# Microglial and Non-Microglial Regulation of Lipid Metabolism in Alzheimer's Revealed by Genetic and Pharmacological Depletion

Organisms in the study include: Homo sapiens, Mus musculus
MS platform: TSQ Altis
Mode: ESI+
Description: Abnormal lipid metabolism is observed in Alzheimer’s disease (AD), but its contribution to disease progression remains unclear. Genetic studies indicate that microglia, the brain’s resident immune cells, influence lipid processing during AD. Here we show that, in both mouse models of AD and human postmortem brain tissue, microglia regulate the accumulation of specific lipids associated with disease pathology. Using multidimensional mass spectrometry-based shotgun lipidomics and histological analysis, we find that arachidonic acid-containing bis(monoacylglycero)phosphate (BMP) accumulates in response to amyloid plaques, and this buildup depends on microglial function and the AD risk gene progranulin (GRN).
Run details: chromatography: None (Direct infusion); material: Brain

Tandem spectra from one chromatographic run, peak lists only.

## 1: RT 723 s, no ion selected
[502.2024, 284],[516.1791, 470],[680.3620, 639],[681.3961, 466]
[737.5450, 268],[738.4473, 325],[740.2933, 286],[740.9685, 194]
[741.7308, 130],[766.5248, 999],[767.4739, 421],[768.4376, 235]
[788.3920, 182],[794.5512, 202],[812.3625, 140],[816.3925, 121]
[840.5076, 122],[844.3000, 146]

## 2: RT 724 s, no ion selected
[502.2295, 440],[516.2585, 562],[653.4067, 203],[680.4099, 941]
[681.3677, 324],[737.5588, 373],[740.4630, 709],[741.5352, 204]
[765.4844, 190],[766.4338, 999],[767.4180, 470],[768.4390, 282]
[769.5510, 179],[793.3979, 180],[812.4848, 170],[815.4039, 177]
[816.5362, 188],[832.4784, 181]

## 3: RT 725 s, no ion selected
[502.2460, 150],[516.2406, 426],[653.2950, 196],[680.3521, 763]
[681.4071, 178],[682.3157, 157],[737.6177, 120],[738.4889, 108]
[740.4598, 494],[765.5260, 101],[766.5250, 999],[767.5240, 396]
[768.5432, 174],[793.6562, 128],[794.4568, 227],[795.4822, 114]
[812.4727, 127],[832.3931, 101]

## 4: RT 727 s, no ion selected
[502.1532, 316],[516.1902, 405],[680.5107, 999],[681.3272, 393]
[737.4949, 697],[738.5715, 363],[740.5535, 894],[741.5218, 336]
[765.4485, 160],[766.4769, 902],[767.4570, 524],[768.5686, 221]
[792.5096, 159],[794.6205, 371],[795.5361, 227],[812.3392, 347]
[814.4493, 171],[816.4344, 220]

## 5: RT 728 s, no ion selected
[502.2011, 489],[515.1541, 160],[516.2714, 467],[530.1946, 226]
[680.3956, 999],[681.4738, 509],[737.5055, 232],[738.4582, 167]
[740.4218, 437],[741.4212, 393],[765.4324, 235],[766.4725, 948]
[767.4823, 520],[768.4920, 288],[792.6226, 236],[794.4829, 259]
[795.5259, 151],[796.3074, 149]

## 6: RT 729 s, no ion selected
[502.2233, 222],[516.2452, 246],[530.2502, 155],[653.4391, 216]
[680.3368, 919],[681.3652, 359],[737.4881, 519],[740.4734, 510]
[741.3711, 445],[766.4282, 999],[767.3389, 343],[768.4476, 241]
[788.3899, 215],[794.6385, 375],[795.4668, 169],[813.4897, 195]
[816.3780, 269],[954.0020, 150]

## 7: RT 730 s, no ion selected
[502.1559, 277],[516.2341, 412],[530.4185, 175],[653.3643, 163]
[680.2606, 754],[681.4204, 485],[737.5740, 396],[738.3897, 223]
[740.4738, 301],[741.4130, 301],[766.5032, 999],[767.5334, 391]
[768.4606, 226],[769.4510, 274],[782.3432, 184],[794.6219, 253]
[810.4663, 262],[813.3010, 194]

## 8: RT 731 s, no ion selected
[502.1481, 182],[516.2483, 319],[528.1462, 152],[653.3790, 117]
[680.3599, 758],[681.3830, 369],[695.3869, 132],[696.2619, 350]
[737.4463, 169],[738.5171, 122],[740.4372, 421],[766.4444, 999]
[767.4432, 177],[768.5388, 201],[788.4818, 119],[794.4440, 324]
[795.6088, 138],[812.3962, 178]

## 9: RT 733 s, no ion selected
[502.1223, 165],[516.2211, 314],[517.2488, 142],[680.4066, 674]
[681.3871, 312],[696.3730, 131],[737.5089, 270],[738.5129, 144]
[740.3546, 281],[741.5504, 125],[766.4621, 999],[767.4323, 254]
[768.5738, 338],[794.5943, 171],[795.4399, 108],[812.3033, 162]
[816.5321, 202],[840.5474, 152]

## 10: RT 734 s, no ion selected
[502.2327, 177],[516.1620, 328],[653.3610, 199],[680.3124, 892]
[681.4232, 489],[737.4927, 289],[738.4632, 190],[739.6815, 131]
[740.4521, 415],[741.5447, 175],[766.4766, 999],[767.4323, 493]
[768.4753, 165],[788.3586, 133],[792.4854, 141],[812.3702, 218]
[820.6094, 132],[840.5231, 165]

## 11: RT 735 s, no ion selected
[502.1880, 393],[516.2809, 174],[653.4484, 216],[680.3484, 999]
[681.3455, 395],[737.6307, 245],[738.6105, 128],[740.4514, 544]
[741.5739, 119],[765.5676, 136],[766.4874, 643],[767.4822, 448]
[768.4776, 433],[788.4445, 136],[792.4937, 167],[794.4394, 210]
[812.3563, 165],[915.0854, 184]

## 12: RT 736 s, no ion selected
[502.1184, 138],[516.3419, 286],[653.4965, 220],[680.3671, 999]
[681.3044, 252],[737.5048, 292],[738.5382, 235],[740.3858, 650]
[741.4722, 215],[766.4813, 830],[767.4307, 199],[768.5829, 187]
[769.3869, 171],[782.5836, 148],[788.5428, 274],[794.5089, 190]
[813.5460, 150],[816.5376, 183]
